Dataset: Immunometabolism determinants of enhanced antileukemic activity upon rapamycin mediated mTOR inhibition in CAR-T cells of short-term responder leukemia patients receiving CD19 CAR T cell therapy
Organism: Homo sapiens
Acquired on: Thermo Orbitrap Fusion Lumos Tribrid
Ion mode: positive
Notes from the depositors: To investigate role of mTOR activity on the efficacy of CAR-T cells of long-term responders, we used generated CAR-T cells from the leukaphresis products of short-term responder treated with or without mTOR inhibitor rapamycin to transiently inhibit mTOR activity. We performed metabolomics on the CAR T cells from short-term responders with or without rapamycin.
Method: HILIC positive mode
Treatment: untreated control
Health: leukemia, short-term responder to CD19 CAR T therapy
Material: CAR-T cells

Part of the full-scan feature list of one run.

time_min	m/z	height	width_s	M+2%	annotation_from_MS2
6.96	125.1073	2.6e6	4	-	C7H13N2+
6.96	83.0603	2.1e6	22	-
6.98	120.0808	2.9e6	20	-
6.98	124.0869	2.3e6	6	-
6.99	74.0964	1.7e7	5	-
6.99	159.0764	1.7e6	26	-
7.04	158.1539	2.3e6	22	-
7.07	87.0553	4.4e6	9	-	C3H7N2O+
7.07	105.0658	4.2e6	9	-	C3H9N2O2+
7.07	88.0505	2.8e6	6	-
7.10	103.1310	2.3e6	5	-
7.11	74.0964	1.2e7	12	-
7.14	83.0603	1.9e6	4	-
7.17	125.1073	1.7e6	10	-	C7H13N2+
7.18	103.1310	2.1e6	20	-
7.20	83.0603	1.9e6	6	-
7.26	703.5745	4.7e6	50	15
7.26	130.1590	1.7e6	12	-
7.37	83.0603	1.8e6	8	-
7.38	118.1226	1.0e7	80	-	C6H15NO [M+H]+
7.39	86.0964	1.5e6	63	-
7.43	199.0012	4.7e6	43	-
7.45	200.9967	1.9e6	43	-
7.45	140.0019	1.8e6	84	-
7.46	186.2217	2.4e6	50	-	C12H28N+
7.46	181.0286	1.9e6	83	-
7.51	144.9822	5.6e6	4	-
7.51	83.0603	1.8e6	10	-
7.54	233.0545	3.2e6	34	40
7.58	144.9822	4.5e6	9	-
7.62	130.1590	1.9e6	20	-
7.65	83.0603	1.7e6	6	-
7.71	83.0604	1.8e6	16	-
7.86	74.0965	4.3e6	3	-
7.87	146.9804	1.6e6	19	-
7.89	74.0964	5.9e6	6	-
7.97	813.6837	5.2e6	5	21	SM 42:2;O2, C47H93N2O6P [M+H]+
7.99	705.5896	5.0e6	4	11	SM 34:0;O2, C39H81N2O6P [M+H]+
8.06	703.5745	3.9e7	4	-
8.06	701.5591	1.9e6	4	-	SM 34:2;O2, C39H77N2O6P [M+H]+
8.06	184.0734	1.7e6	4	-
8.09	675.5432	2.5e6	4	-	SM 32:1;O2, C37H75N2O6P [M+H]+
8.09	181.0335	2.0e6	49	-
8.09	83.0603	1.9e6	33	-
8.21	179.0353	4.8e6	55	-
8.28	524.3708	3.2e6	4	6	LPC 18:0, C26H54NO7P [M+H]+
8.31	74.0965	6.8e6	4	-
8.33	74.0964	6.7e6	15	-
8.33	496.3397	2.7e6	4	5	LPC 16:0, C24H50NO7P [M+H]+
8.37	74.0964	6.5e6	4	-
8.45	158.1539	1.6e6	5	-
8.48	104.1070	1.2e8	4	-	Choline, C5H14NO [M]+
8.48	105.1101	6.8e6	5	-
8.50	627.5346	4.7e6	5	30	C41H71O4+
8.55	137.0458	3.4e6	5	-
8.56	74.0964	7.7e6	2	-
8.57	83.0603	1.5e6	34	-
8.58	74.0964	7.4e6	6	-
8.67	74.0964	5.3e6	4	-
8.77	711.0696	2.3e6	10	-
8.78	713.0665	2.7e6	10	81
8.79	74.0964	3.9e6	5	-
8.83	144.9822	3.1e7	14	45
8.84	74.0964	5.9e6	10	-
8.86	168.1131	1.7e6	11	-	C8H14N3O+
8.97	118.1226	1.8e7	3	-	C6H16NO+
8.99	86.0964	2.7e6	20	-	C5H12N+
9.01	144.9822	1.8e7	3	-
9.01	146.9803	7.9e6	3	-
9.15	74.0964	2.0e6	4	-
9.27	118.0863	1.8e6	15	-
9.38	118.1227	1.1e7	7	-	C6H16NO+
9.40	146.9803	4.3e6	7	-
9.40	179.0353	2.0e6	20	44
9.41	144.9822	9.4e6	3	-
9.46	144.9822	9.3e6	9	-
9.46	86.0964	1.6e6	12	-	C5H12N+
9.47	158.1176	1.8e6	5	-
9.49	146.9804	4.1e6	5	-
9.50	118.1227	9.6e6	4	-	C6H16NO+
9.54	181.0285	2.1e6	26	-
9.54	140.0019	2.0e6	10	-
9.54	118.0863	2.0e6	11	-
9.54	199.0012	1.7e6	25	-
9.57	118.0863	2.0e6	6	-
9.62	167.0896	1.7e8	8	-
9.62	104.0576	9.1e6	7	-
9.62	166.0865	4.0e6	7	-
9.62	120.0808	1.9e6	8	-
9.62	118.0651	1.6e6	3	-
9.63	121.0841	7.3e7	8	-
9.63	371.1187	2.0e6	9	-
9.64	119.0685	2.4e6	8	3
9.65	189.0716	1.9e6	5	-
9.66	144.9822	8.8e6	5	-
9.69	106.0862	1.6e6	6	-
9.73	132.1019	6.3e6	6	-	C6H14NO2+
9.73	86.0964	2.2e6	7	-	C5H12N+
9.74	118.0863	6.1e7	5	-
9.74	176.1394	4.0e6	5	-
9.75	119.0895	3.5e6	3	-
9.75	74.0964	1.7e6	13	-
9.77	106.0863	2.1e6	5	-	Diethanolamine, C4H11NO2 [M+H]+
9.79	218.1388	7.2e6	4	1
9.79	146.9803	3.6e6	15	-
9.79	269.0803	2.3e6	6	5	C8H17N2O6S+
9.84	265.1119	5.1e6	4	5	C12H17N4OS+
9.85	243.0014	1.5e6	5	-
9.88	308.8499	2.4e6	8	-
9.88	136.9402	2.1e8	6	15
9.88	626.8250	1.5e7	4	50
9.88	318.8787	7.6e6	6	28
9.88	336.8903	6.6e6	6	7
9.88	724.8016	3.5e6	4	58
9.88	112.8957	3.2e6	8	-
9.88	220.9017	2.7e6	6	-
9.88	532.8447	2.3e6	4	11
9.88	822.7783	1.5e6	4	68
9.88	122.9245	1.5e6	6	-
9.89	234.9174	2.3e8	6	23
9.89	332.8944	2.1e8	6	29
9.89	430.8712	4.3e7	5	35
9.89	528.8480	3.2e7	5	43
9.89	238.9133	3.7e6	6	-
9.89	434.8676	2.1e6	5	-
9.90	630.8219	2.0e6	4	15
9.90	514.8324	1.5e6	4	-
9.92	414.8974	1.5e6	7	-
9.93	316.9204	3.0e6	9	-
9.93	208.0136	2.1e6	6	16
9.94	218.9434	2.4e6	9	-
9.94	176.8754	2.3e6	13	-
9.99	179.0353	1.5e6	24	40
10.00	118.1226	2.4e6	5	-	C6H16NO+
10.03	118.0863	3.3e6	16	-
10.03	146.9804	3.1e6	7	-
10.04	144.9822	6.8e6	11	-
10.13	106.0862	3.1e6	18	1	Diethanolamine, C4H11NO2 [M+H]+
10.15	146.9803	3.1e6	4	-
10.16	118.1226	2.0e6	4	-	C6H16NO+
10.20	118.1226	1.9e6	8	-	C6H16NO+
10.22	74.0964	1.9e6	22	-
10.23	253.0853	7.2e6	11	4	C8H17N2O5S+
10.24	291.0414	1.8e6	10	9	C8H16KN2O5S+
10.31	235.0748	9.2e6	10	4	C8H15N2O4S+
10.31	273.0307	2.2e6	8	9
10.32	144.9822	6.6e6	2	-
10.32	146.9803	3.0e6	2	-
10.32	140.0019	2.3e6	25	-
10.32	199.0012	2.0e6	26	-
10.33	204.1230	1.4e7	4	1	Acetylcarnitine, C9H17NO4 [M+H]+
10.33	181.0285	2.4e6	25	-
10.33	118.1226	1.8e6	5	-	C6H16NO+
10.33	257.0567	1.7e6	9	4
10.37	276.1012	2.3e6	4	5	C10H18N3O4S+
10.38	126.1363	3.0e6	3	-
10.39	131.1179	7.7e6	2	-	1-Piperazineethanol, C6H14N2O [M+H]+
10.41	126.1365	1.0e7	3	-
10.41	80.1310	5.9e6	3	-
10.41	284.9724	3.1e6	3	-
10.41	399.2144	2.4e6	2	-
10.41	292.9599	1.7e6	3	-
10.41	481.2174	1.7e6	2	-
10.41	563.2202	1.6e6	3	-
10.42	170.1004	5.0e7	4	-
10.42	334.1066	4.6e7	3	-
10.42	498.1125	1.6e7	3	3
10.42	416.1096	1.5e7	3	2
10.42	252.1035	1.2e7	4	-
10.42	580.1153	1.1e7	3	-
10.42	662.1183	4.6e6	3	-
10.42	556.9954	1.8e6	3	-
10.42	638.9984	1.6e6	3	-
10.43	744.1215	3.0e6	3	-
10.43	244.9540	1.7e6	9	-
10.43	826.1233	1.5e6	2	-
10.45	500.9919	4.1e6	8	-
10.45	582.9950	3.0e6	6	-
10.45	514.9723	1.6e6	8	-
10.46	178.2868	1.8e6	8	-
10.47	268.9852	1.1e7	7	-
10.47	172.9798	2.3e6	7	-
10.47	269.0255	2.1e6	7	-
10.48	336.9860	3.9e6	8	-
10.48	720.5165	2.4e6	8	-
10.49	104.9923	3.5e8	9	-
10.49	679.0133	6.4e7	7	4
10.49	761.0160	3.5e7	7	6
10.49	843.0188	2.1e7	7	7
10.49	254.9829	1.5e7	8	-
10.49	638.0121	6.3e6	7	-
10.49	720.0148	5.7e6	7	-
10.49	418.9891	5.7e6	7	-
10.49	884.0205	3.1e6	4	-
10.49	597.5129	1.9e6	7	-
10.50	268.9986	1.5e9	8	1
10.50	186.9954	6.7e8	9	1
10.50	351.0015	5.0e8	8	2
10.50	433.0046	4.7e8	7	2
10.50	515.0075	3.1e8	7	3
10.50	597.0107	1.4e8	7	4
10.50	802.0172	3.9e6	7	-
10.50	761.5175	2.3e6	6	-
10.50	679.5147	2.3e6	6	-
10.50	556.0091	1.7e6	5	-
10.52	105.9956	7.8e6	9	-
10.53	269.0122	6.3e6	4	-
10.54	843.5209	1.6e6	6	-
10.57	580.0010	6.9e6	4	-
10.57	744.0068	1.9e6	3	-
10.57	169.9858	2.9e7	4	4
10.57	333.9921	2.3e7	4	4
10.57	251.9890	1.7e7	4	-
10.57	415.9952	1.2e7	4	3
10.57	148.0039	1.1e7	4	-
10.57	497.9981	1.0e7	3	-
10.57	662.0040	3.1e6	3	-
10.57	480.9884	1.7e6	3	-
10.58	126.0220	3.2e7	3	4	C2H7NO3S [M+H]+
10.58	316.9826	2.7e6	3	-
10.58	398.9855	2.1e6	3	-
10.58	131.1179	1.9e6	6	-	1-Piperazineethanol, C6H14N2O [M+H]+
10.62	284.9725	2.2e6	7	-
10.62	638.9988	2.0e6	7	-
10.63	556.9954	2.5e6	8	-
10.63	297.9888	1.6e6	6	-
10.68	338.0199	2.3e6	3	-
10.69	271.0078	8.3e6	6	-
10.69	353.0107	5.2e6	7	-
10.69	256.0169	2.4e6	5	-
10.70	189.0048	1.7e7	6	1
10.70	174.0138	6.0e6	5	-
10.71	167.0229	3.0e7	5	1
10.71	333.0386	1.2e7	5	2
10.71	355.0203	7.9e6	5	-
10.71	318.0475	2.4e6	4	-
10.71	521.0356	2.4e6	5	-
10.72	311.0567	8.7e6	4	2
10.72	499.0539	2.7e6	5	3
10.75	118.1226	1.5e6	5	-	C6H16NO+
10.80	433.0045	7.4e6	6	-
10.81	515.0073	2.9e6	5	-
10.84	167.0229	7.5e6	4	1
10.84	144.9822	3.1e6	17	-
10.84	301.0344	3.0e6	6	-
10.84	333.0386	1.6e6	3	-
10.85	363.0648	4.2e6	4	-
10.85	341.0828	3.8e6	3	-
10.85	385.0466	2.6e6	4	-
10.87	197.0492	3.3e7	4	-
10.87	219.0313	1.1e7	5	-
10.87	371.1090	8.1e6	3	-
10.87	349.1272	7.8e6	3	-
10.87	393.0912	4.1e6	4	-
10.87	415.0731	2.5e6	4	-
10.88	268.0963	1.5e6	8	-
10.90	457.1297	2.0e6	2	-
10.91	543.1504	2.0e6	2	-
10.92	283.0699	1.9e7	4	4
10.92	521.1683	4.7e6	8	7
10.93	261.0880	2.6e8	7	4	C8H18N2O4S [M+Na]+
10.93	759.2664	1.7e6	7	-
10.96	239.1064	1.0e9	5	4
10.96	477.2045	1.1e8	4	8	C16H37N4O8S2+
10.96	499.1865	8.5e7	5	8	C16H36N4NaO8S2+
10.96	737.2849	1.9e7	5	18
10.96	277.0619	5.7e6	6	-
10.96	237.0910	4.3e6	6	-
10.96	131.1179	3.0e6	5	-
10.96	261.0753	1.5e6	7	-
10.97	297.1593	5.6e7	5	4
10.97	715.3030	3.6e6	4	15
10.97	263.0924	2.2e6	7	-
10.97	83.0603	1.5e6	13	-
10.99	213.0904	3.1e6	7	-
11.02	365.0727	2.1e6	6	-
11.03	118.1226	1.5e6	12	-	C6H16NO+
11.04	252.1013	2.1e6	7	-
11.05	186.9954	1.0e7	14	1
11.06	104.9923	1.3e7	17	-
11.06	268.9985	7.8e6	12	-
11.18	118.1227	1.6e6	27	-	C6H16NO+
11.21	144.9822	3.2e6	2	-
11.22	179.0353	1.9e6	31	-
11.29	162.1125	1.1e7	5	1	C7H16NO3+
11.30	87.0917	2.4e6	6	-	C4H11N2+
11.31	132.0767	6.8e6	2	-	Creatine, C4H9N3O2 [M+H]+
11.32	154.0587	1.5e6	2	-
11.34	132.0768	1.4e7	3	-	Creatine, C4H9N3O2 [M+H]+
11.34	176.0407	1.5e6	5	-
11.35	144.9822	3.0e6	5	-
11.36	242.1153	2.4e6	4	-	C8H21NO5P+
11.43	144.9822	2.9e6	5	-
11.45	195.0798	8.2e6	4	4
11.45	217.0618	4.2e6	4	4
11.45	239.0438	2.3e6	5	4
11.59	90.0550	3.1e6	4	-	C3H8NO2+
11.62	347.0940	4.4e6	4	8	C10H23N2O7S2+
11.62	144.9822	3.1e6	8	-
11.62	369.0758	2.0e6	4	8
11.67	146.1176	2.4e6	5	-	C7H16NO2+
11.84	258.1102	8.5e7	4	1	C8H21NO6P+
11.84	280.0921	4.2e7	4	1
11.84	537.1947	4.7e6	2	4	C16H40N2NaO12P2+
11.84	515.2126	2.1e6	3	4	C16H41N2O12P2+
11.84	104.1070	2.1e6	4	-
11.84	118.1226	1.7e6	9	-	C6H16NO+
11.84	296.0661	1.6e6	4	6	C8H20NO6P [M+K]+
11.84	221.0187	1.5e6	4	-
11.85	448.1430	2.1e6	5	3
11.86	147.0765	1.9e7	7	1	C5H11N2O3+
11.87	130.0499	1.0e7	7	-
11.87	84.0444	2.4e6	7	-	C4H6NO+
11.88	169.0584	1.8e6	6	-
11.90	191.0404	3.0e6	6	-
11.92	144.9823	2.9e6	3	-
12.01	177.0248	1.7e6	10	-
12.01	144.9822	2.8e6	6	-
12.03	216.0632	7.8e6	4	1
12.03	238.0452	5.3e6	4	1
12.03	133.0608	5.2e6	9	-
12.03	260.0271	2.4e6	5	-
12.06	144.9822	2.8e6	3	-
12.19	392.0342	2.2e6	9	-
12.20	348.0704	4.6e7	8	2
12.20	370.0521	9.2e6	9	2
12.24	136.0618	4.6e6	12	-	C5H6N5+
12.31	325.0432	6.2e6	6	2
12.31	347.0251	2.4e6	7	2
12.33	140.0019	2.9e6	47	-
12.34	199.0012	5.1e6	32	38
12.34	181.0286	2.8e6	49	-
12.38	102.0549	4.0e6	2	-
12.39	148.0605	1.1e8	4	1
12.39	130.0499	1.9e7	4	1
12.39	84.0444	1.4e7	4	-
12.40	170.0424	2.7e6	5	-
12.41	330.0731	2.2e6	5	4
12.42	308.0913	1.9e7	5	4
12.46	98.9842	8.6e6	7	-
12.46	196.9611	3.0e6	7	-
12.47	144.9822	2.9e6	22	-
12.48	416.8605	5.3e6	8	3
12.48	438.8423	1.9e6	12	4
12.51	280.9643	6.1e6	12	-
12.57	134.0448	2.0e6	8	-	Aspartic acid, C4H7NO4 [M+H]+
12.58	302.9464	2.3e6	22	-
12.61	324.0592	4.0e6	6	-
12.65	364.0653	7.6e6	6	2
12.70	560.0788	1.7e6	4	4	C15H24N5O14P2+
12.74	144.9822	2.6e6	12	-
12.81	175.1191	2.9e7	8	-
12.83	130.0975	5.4e6	11	-	C5H12N3O+
12.86	147.1129	1.5e6	9	-
12.87	144.9822	2.5e6	8	-
12.90	405.0095	3.2e6	5	3
12.95	212.0431	2.1e6	7	-	Phosphocreatine, C4H10N3O5P [M+H]+
12.99	144.9822	2.4e6	5	-
13.07	199.0012	4.5e6	147	-
13.09	144.9822	2.3e6	14	-
13.20	184.0734	1.9e7	28	-	C5H15NO4P+
13.20	206.0553	1.8e6	25	-
13.35	144.9822	2.0e6	11	-
13.51	144.9822	1.9e6	6	-
13.52	155.9743	1.7e6	11	-
13.54	165.0509	6.4e6	30	14
13.66	144.9822	1.9e6	6	-
13.70	140.0019	6.1e6	54	-
13.77	144.9822	1.9e6	6	-
13.87	144.9822	1.8e6	17	-
13.91	155.9743	3.6e6	25	-
13.91	197.0009	2.9e6	89	-
14.08	140.0019	6.9e6	32	-
14.13	144.9822	1.8e6	8	-
14.37	144.9822	1.8e6	12	-
14.42	155.9743	3.3e6	15	-
14.50	140.0019	7.1e6	16	-
14.54	144.9822	1.8e6	5	-
14.56	200.0230	2.2e6	111	-
14.57	158.0125	1.7e6	111	-
14.64	140.0019	7.1e6	22	-
14.64	155.9743	3.1e6	7	-
14.76	181.0286	6.7e6	121	-
14.92	186.2217	1.9e6	84	-	Tributylamine, C12H27N [M+H]+
14.96	144.9822	2.0e6	16	-
15.01	98.0713	2.8e7	4	-	C4H8N3+
15.01	87.0916	3.0e6	2	-	C4H11N2+
15.03	98.0713	3.7e7	5	-	C4H8N3+
15.08	126.1024	2.0e6	6	-
15.09	98.0713	2.2e7	3	-	C4H8N3+
15.11	85.0760	4.9e6	5	-	C4H9N2+
15.12	87.0917	6.8e6	2	-	C4H11N2+
15.14	100.0631	2.5e6	14	-
15.15	124.0869	1.1e8	12	-	C6H10N3+
15.15	99.0552	2.6e6	9	-
15.15	85.0396	1.8e6	3	-
15.15	88.0756	1.7e6	5	-	C4H10NO+
15.18	87.0917	6.9e6	2	-	C4H11N2+
15.19	85.0396	2.1e6	9	-
15.24	123.0793	3.1e6	7	-
